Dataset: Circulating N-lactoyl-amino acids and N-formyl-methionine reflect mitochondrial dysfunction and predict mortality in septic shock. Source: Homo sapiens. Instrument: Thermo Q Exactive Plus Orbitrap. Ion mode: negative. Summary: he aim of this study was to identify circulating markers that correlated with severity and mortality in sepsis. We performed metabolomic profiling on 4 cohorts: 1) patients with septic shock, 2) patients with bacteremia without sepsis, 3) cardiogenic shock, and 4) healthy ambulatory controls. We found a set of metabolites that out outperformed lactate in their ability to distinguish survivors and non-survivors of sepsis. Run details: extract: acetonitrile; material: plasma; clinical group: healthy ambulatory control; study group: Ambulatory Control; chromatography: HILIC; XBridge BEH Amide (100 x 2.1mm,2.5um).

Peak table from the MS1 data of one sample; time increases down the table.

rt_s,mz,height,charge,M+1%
223,105.019,3.1e5,-,-
223,159.066,2.8e5,-,-
223,179.021,2.8e5,-,-
223,187.098,2.7e5,-,-
223,173.082,2.7e5,-,-
223,137.024,2.5e5,-,-
223,261.007,2.5e5,-,-
223,108.030,2.3e5,-,-
223,130.051,2.2e5,-,-
223,72.993,2.2e5,-,-
223,167.066,1.8e5,-,-
223,112.015,1.6e5,-,-
223,143.035,1.5e5,-,-
223,123.056,1.4e5,-,-
223,341.124,1.3e5,-,-
223,157.062,1.2e5,-,-
223,257.176,9.9e4,-,-
223,273.008,8.6e4,-,-
223,90.011,8.2e4,-,-
223,201.113,8.2e4,-,-
223,156.030,7.2e4,-,-
223,121.044,6.9e4,-,-
223,157.050,6.6e4,-,-
223,121.033,6.5e4,-,-
223,303.233,4.9e4,-,-
224,151.007,8.7e5,-,-
224,167.046,8.6e5,-,-
224,300.039,7.8e5,-,-
224,129.056,7.6e5,1,7
224,233.045,7.2e5,1,9
224,144.067,6.2e5,-,-
224,219.095,5.1e5,-,-
224,147.066,4.3e5,-,-
224,79.957,3.9e5,-,-
224,159.030,3.7e5,-,-
224,145.014,3.7e5,-,-
224,132.055,3.2e5,-,-
224,254.040,2.8e5,-,-
224,198.065,2.8e5,-,-
224,251.021,2.8e5,-,-
224,144.030,2.8e5,-,-
224,275.023,2.6e5,-,-
224,210.033,2.3e5,-,-
224,279.233,2.3e5,1,15
224,217.035,2.1e5,-,-
224,450.177,2.1e5,-,-
224,125.991,1.9e5,-,-
224,228.043,1.9e5,-,-
224,172.062,1.8e5,-,-
224,186.114,1.7e5,-,-
224,269.176,1.6e5,-,-
224,231.992,1.5e5,-,-
224,252.080,1.4e5,-,-
224,178.054,1.3e5,-,-
224,284.991,1.1e5,-,-
224,189.004,1.1e5,-,-
224,197.076,1.0e5,-,-
224,250.024,9.5e4,-,-
224,332.017,9.5e4,-,-
224,171.103,9.4e4,-,-
224,234.081,9.3e4,-,-
224,269.212,9.3e4,-,-
224,91.051,9.1e4,-,-
224,114.056,8.9e4,-,-
224,139.017,8.6e4,-,-
224,155.046,8.2e4,-,-
224,493.245,8.0e4,-,-
224,185.082,7.5e4,-,-
224,171.066,7.5e4,-,-
224,253.217,7.2e4,-,-
224,123.020,6.3e4,-,-
224,197.045,6.3e4,-,-
224,126.020,6.3e4,-,-
224,260.096,6.1e4,-,-
224,170.046,5.6e4,-,-
224,154.026,5.2e4,-,-
224,143.046,5.2e4,-,-
224,139.051,4.7e4,-,-
224,99.045,4.6e4,-,-
224,220.887,4.4e4,-,-
224,100.041,4.3e4,-,-
224,241.217,4.2e4,-,-
226,90.019,7.7e5,-,-
226,195.033,5.3e5,-,-
226,115.040,5.0e5,-,-
226,158.046,4.4e5,-,-
226,74.025,4.3e5,-,-
226,283.264,3.6e5,1,22
226,253.083,3.1e5,-,-
226,180.034,2.8e5,-,-
226,314.056,2.4e5,-,-
226,112.040,1.9e5,-,-
226,281.249,1.8e5,1,24
226,92.975,1.5e5,-,-
226,157.087,1.1e5,-,-
226,190.018,1.1e5,-,-
226,509.239,1.0e5,-,-
226,288.010,8.8e4,-,-
226,134.865,8.4e4,-,-
226,122.025,7.9e4,-,-
226,356.916,7.7e4,-,-
226,406.975,7.2e4,-,-
226,277.941,5.6e4,-,-
226,110.036,5.6e4,-,-
226,297.243,5.2e4,-,-
226,124.040,5.1e4,-,-
226,269.249,4.2e4,-,-
226,165.042,3.9e4,-,-
226,140.035,3.8e4,-,-
226,169.087,3.2e4,-,-
227,100.004,5.7e5,-,-
227,330.919,4.7e5,1,28
227,274.003,4.2e5,-,-
227,128.047,3.6e5,-,-
227,93.035,2.5e5,-,-
227,312.909,2.4e5,1,33
227,305.055,2.0e5,-,-
227,139.007,1.7e5,-,-
227,143.071,1.1e5,-,-
227,278.938,1.0e5,-,-
227,164.023,9.3e4,-,-
227,232.028,9.1e4,-,-
227,267.035,8.4e4,-,-
227,395.128,7.8e4,-,-
227,359.135,5.8e4,-,-
227,359.152,5.3e4,-,-
227,310.660,4.3e4,-,-
227,107.050,4.1e4,-,-
228,495.037,3.5e5,-,-
228,236.103,2.5e5,-,-
228,305.034,2.4e5,-,-
228,497.034,2.1e5,-,-
228,238.969,2.0e5,-,-
228,243.160,1.9e5,-,-
228,143.131,1.1e5,-,-
228,289.189,1.0e5,-,-
228,327.162,9.2e4,-,-
228,187.121,8.3e4,-,-
228,137.987,6.7e4,-,-
228,328.002,5.6e4,-,-
228,136.052,4.9e4,-,-
228,336.899,4.2e4,-,-
229,224.028,6.7e5,-,-
229,208.935,6.3e5,-,-
229,207.014,3.6e5,-,-
229,232.976,3.4e5,-,-
229,210.932,2.5e5,-,-
229,233.084,2.3e5,-,-
229,325.166,1.5e5,-,-
229,226.024,1.3e5,-,-
229,259.013,1.2e5,-,-
229,328.998,1.2e5,-,-
229,179.028,1.1e5,-,-
229,303.002,1.1e5,-,-
229,208.062,7.2e4,-,-
229,232.087,6.3e4,-,-
229,235.106,6.0e4,-,-
230,160.936,5.9e5,-,-
230,166.835,5.0e5,-,-
230,100.023,4.6e5,-,-
230,343.995,3.5e5,-,-
230,181.072,3.4e5,-,-
230,266.061,3.0e5,1,16
230,144.012,2.9e5,-,-
230,539.250,2.7e5,-,-
230,495.224,2.7e5,-,-
230,536.135,2.6e5,-,-
230,261.088,2.0e5,-,-
230,442.208,2.0e5,-,-
230,262.039,1.9e5,-,-
230,229.119,1.9e5,-,-
230,168.832,1.8e5,-,-
230,242.044,1.6e5,-,-
230,159.939,1.5e5,-,-
230,309.652,1.2e5,-,-
230,214.997,9.8e4,-,-
230,322.001,9.6e4,-,-
230,323.134,8.5e4,-,-
230,303.652,8.4e4,-,-
230,209.934,6.2e4,-,-
230,250.039,6.1e4,-,-
230,233.155,5.5e4,-,-
230,105.038,4.8e4,-,-
232,152.884,8.7e5,-,-
232,150.887,8.2e5,-,-
232,201.027,7.7e5,-,-
232,315.042,7.2e5,1,10
232,213.017,5.5e5,-,-
232,158.021,4.9e5,-,-
232,276.978,4.8e5,-,-
232,220.971,4.3e5,-,-
232,345.156,4.2e5,1,21
232,115.015,4.1e5,-,-
232,132.900,4.0e5,-,-
232,219.037,3.9e5,-,-
232,174.964,3.7e5,-,-
232,208.092,3.2e5,-,-
232,154.881,2.9e5,-,-
232,448.162,2.5e5,-,-
232,137.892,2.3e5,-,-
232,193.035,2.2e5,-,-
232,278.975,2.2e5,-,-
232,121.051,2.1e5,-,-
232,238.913,2.1e5,-,-
232,222.968,2.0e5,-,-
232,294.993,2.0e5,-,-
232,195.906,2.0e5,-,-
232,215.014,1.9e5,-,-
232,371.105,1.7e5,-,-
232,258.992,1.6e5,-,-
232,251.095,1.5e5,-,-
232,267.124,1.4e5,-,-
232,159.845,1.3e5,-,-
232,175.025,1.3e5,-,-
232,161.842,1.3e5,-,-
232,186.077,1.3e5,-,-
232,176.961,1.3e5,-,-
232,275.982,1.3e5,-,-
232,220.061,1.3e5,-,-
232,381.132,1.2e5,-,-
232,221.034,1.2e5,-,-
232,144.103,1.2e5,-,-
232,248.064,1.2e5,-,-
232,166.984,1.2e5,-,-
232,200.986,1.2e5,-,-
232,110.025,1.1e5,-,-
232,269.051,1.1e5,-,-
232,261.001,1.1e5,-,-
232,275.036,1.0e5,-,-
232,142.910,9.8e4,-,-
232,130.087,9.7e4,-,-
232,117.929,9.6e4,-,-
232,267.073,9.6e4,-,-
232,179.057,9.6e4,-,-
232,168.858,9.1e4,-,-
232,187.061,9.0e4,-,-
232,173.968,9.0e4,-,-
232,166.861,8.6e4,-,-
232,277.978,8.5e4,-,-
232,253.145,8.3e4,-,-
232,173.057,7.8e4,-,-
232,279.039,7.6e4,-,-
232,277.096,7.5e4,-,-
232,355.104,7.5e4,-,-
232,214.837,7.2e4,-,-
232,236.953,6.8e4,-,-
232,316.890,6.8e4,-,-
232,373.102,6.7e4,-,-
232,114.934,6.6e4,-,-
232,401.182,6.5e4,-,-
232,163.839,6.4e4,-,-
232,138.890,6.0e4,-,-
232,237.003,5.9e4,-,-
232,259.113,5.9e4,-,-
232,273.092,5.3e4,-,-
232,114.031,5.1e4,-,-
232,269.031,4.8e4,-,-
232,94.005,4.3e4,-,-
232,217.012,3.9e4,-,-
233,135.895,7.5e5,-,-
233,210.842,5.6e5,-,-
233,199.038,5.0e5,-,-
233,157.027,4.5e5,-,-
233,208.845,3.9e5,-,-
233,98.967,3.9e5,-,-
233,147.047,3.0e5,-,-
233,162.023,3.0e5,-,-
233,284.775,2.9e5,-,-
233,173.004,2.9e5,-,-
233,255.160,2.9e5,-,-
233,212.839,2.9e5,-,-
233,235.069,2.8e5,-,-
233,203.051,2.6e5,-,-
233,135.984,2.6e5,-,-
233,229.048,2.5e5,-,-
233,225.113,2.5e5,-,-
233,300.182,2.5e5,-,-
233,272.795,2.2e5,-,-
233,249.061,2.1e5,-,-
233,130.957,1.8e5,-,-
233,282.778,1.7e5,-,-
233,201.035,1.6e5,-,-
233,188.056,1.4e5,-,-
233,159.024,1.4e5,-,-
233,175.001,1.2e5,-,-
233,344.731,1.0e5,-,-
233,231.045,1.0e5,-,-
233,226.816,9.8e4,-,-
233,476.183,8.5e4,-,-
233,109.041,8.2e4,-,-
233,224.819,8.0e4,-,-
233,446.671,7.9e4,-,-
233,460.648,7.7e4,-,-
233,132.954,7.2e4,-,-
233,271.041,6.4e4,-,-
233,288.769,6.3e4,-,-
233,253.093,6.3e4,-,-
233,502.633,6.0e4,-,-
233,500.636,5.8e4,-,-
233,228.813,5.5e4,-,-
233,399.166,5.3e4,-,-
233,173.093,5.0e4,-,-
233,301.052,4.5e4,-,-
234,201.054,7.7e5,-,-
234,270.798,6.1e5,-,-
234,266.804,5.9e5,-,-
234,251.129,4.4e5,-,-
234,326.760,3.0e5,-,-
234,525.270,2.7e5,1,27
234,328.757,2.6e5,-,-
234,286.772,1.9e5,-,-
234,169.834,1.8e5,-,-
234,167.837,1.6e5,-,-
234,134.897,1.6e5,-,-
234,324.763,1.5e5,-,-
234,386.716,1.4e5,-,-
234,342.733,1.4e5,-,-
234,384.718,1.4e5,-,-
234,330.754,1.3e5,-,-
234,241.144,1.3e5,-,-
234,444.674,1.3e5,-,-
234,229.144,1.2e5,-,-
234,153.869,1.2e5,-,-
234,330.029,1.0e5,-,-
234,442.677,9.2e4,-,-
234,388.713,9.1e4,-,-
234,382.721,8.5e4,-,-
234,198.114,8.2e4,-,-
234,155.866,7.5e4,-,-
234,458.651,7.0e4,-,-
234,462.645,5.6e4,-,-
234,404.686,5.5e4,-,-
234,516.609,4.0e4,-,-
234,274.792,3.9e4,-,-
234,398.695,3.8e4,-,-
234,558.594,3.7e4,-,-
235,226.060,6.8e5,-,-
235,87.045,5.5e5,-,-
235,195.811,2.6e5,-,-
235,91.030,2.4e5,-,-
235,199.805,1.7e5,-,-
235,325.081,1.3e5,-,-
235,252.122,8.5e4,-,-
235,171.832,7.7e4,-,-
235,134.036,7.5e4,-,-
235,171.116,7.4e4,-,-
235,402.689,6.6e4,-,-
236,197.808,3.7e5,-,-
236,73.012,9.2e4,-,-
236,262.987,8.9e4,-,-
236,174.887,3.5e4,-,-
236,139.051,3.3e4,-,-
238,309.024,2.3e5,-,-
238,184.061,8.8e4,-,-
238,311.022,8.5e4,-,-
238,279.099,7.6e4,-,-
238,168.067,4.7e4,-,-
238,234.976,4.0e4,-,-
238,170.057,3.9e4,-,-
238,105.019,3.7e4,-,-
238,141.011,3.7e4,-,-
239,143.035,1.7e5,-,-
239,194.082,6.8e4,-,-
239,134.918,4.4e4,-,-
239,141.022,3.2e4,-,-
240,131.071,1.8e5,-,-
240,232.976,1.5e5,-,-
240,74.962,8.0e4,-,-
240,132.921,6.5e4,-,-
240,118.969,6.3e4,-,-
240,250.835,6.0e4,-,-
241,300.040,7.4e5,-,-
241,443.156,4.5e5,1,27
241,119.947,3.1e5,-,-
241,91.030,2.4e5,-,-
241,140.913,1.3e5,-,-
241,127.001,1.1e5,-,-
241,121.944,1.1e5,-,-
241,230.997,9.5e4,-,-
241,181.009,5.9e4,-,-
241,282.990,5.6e4,-,-
241,143.021,5.0e4,-,-
241,172.958,4.6e4,-,-
242,84.951,6.8e5,-,-
242,238.969,2.2e5,-,-
242,209.013,2.1e5,-,-
242,397.127,2.1e5,-,-
242,378.956,1.6e5,-,-
242,376.959,1.6e5,-,-
242,283.022,1.0e5,-,-
242,167.932,9.1e4,-,-
242,436.914,9.0e4,-,-
242,513.270,6.6e4,-,-
242,378.242,5.3e4,-,-
242,171.139,4.8e4,-,-
244,239.059,7.9e5,-,-
244,243.018,7.3e5,-,-
244,487.113,6.2e5,1,25
244,116.050,5.9e5,-,-
244,407.173,5.4e5,-,-
